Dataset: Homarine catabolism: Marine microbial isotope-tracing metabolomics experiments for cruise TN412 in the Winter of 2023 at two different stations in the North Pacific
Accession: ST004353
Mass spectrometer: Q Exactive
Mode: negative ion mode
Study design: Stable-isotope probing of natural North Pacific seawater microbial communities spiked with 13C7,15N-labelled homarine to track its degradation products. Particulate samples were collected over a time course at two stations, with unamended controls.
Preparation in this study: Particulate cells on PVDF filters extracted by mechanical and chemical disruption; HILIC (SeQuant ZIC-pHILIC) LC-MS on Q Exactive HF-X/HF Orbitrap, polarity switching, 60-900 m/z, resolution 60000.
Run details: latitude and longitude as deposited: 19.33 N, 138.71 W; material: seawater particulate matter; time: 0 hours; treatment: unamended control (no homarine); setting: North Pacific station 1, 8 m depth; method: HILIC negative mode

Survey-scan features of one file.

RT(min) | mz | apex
24.28 | 214.080 | 2.0e5
24.28 | 222.915 | 1.4e5
24.30 | 153.030 | 1.2e5
24.30 | 115.050 | 1.1e5
24.30 | 124.014 | 9.1e4
24.30 | 61.027 | 8.3e4
24.30 | 212.017 | 6.4e4
24.31 | 205.073 | 1.5e5
24.36 | 177.041 | 1.3e5
24.36 | 85.028 | 1.1e5
24.38 | 121.029 | 2.0e5
24.38 | 168.972 | 1.3e5
24.38 | 126.019 | 1.2e5
24.38 | 262.908 | 1.0e5
24.39 | 332.901 | 1.8e5
24.39 | 92.013 | 1.2e5
24.39 | 123.030 | 1.0e5
24.40 | 149.035 | 2.1e5
24.40 | 115.039 | 2.0e5
24.40 | 124.002 | 1.6e5
24.42 | 71.013 | 1.7e5
24.42 | 101.035 | 1.6e5
24.42 | 97.003 | 1.6e5
24.42 | 306.922 | 1.5e5
24.42 | 129.030 | 1.5e5
24.44 | 173.046 | 2.1e5
24.44 | 168.961 | 1.7e5
24.44 | 85.040 | 1.5e5
24.45 | 100.003 | 2.3e5
24.50 | 178.062 | 2.4e5
24.50 | 159.067 | 1.8e5
24.51 | 210.059 | 1.8e5
24.53 | 151.050 | 2.2e5
24.54 | 91.021 | 2.0e5
24.54 | 115.039 | 1.9e5
24.56 | 146.979 | 2.1e5
24.62 | 226.902 | 1.9e5
24.72 | 185.971 | 2.3e5
24.83 | 230.947 | 2.2e5
24.84 | 283.912 | 2.4e5
24.84 | 91.021 | 2.1e5
24.86 | 602.807 | 2.0e5
24.90 | 110.024 | 2.2e5
24.90 | 135.019 | 1.8e5
24.93 | 101.035 | 1.8e5
24.93 | 89.013 | 1.6e5
24.95 | 85.040 | 2.1e5
24.95 | 73.028 | 2.0e5
24.95 | 112.003 | 1.4e5
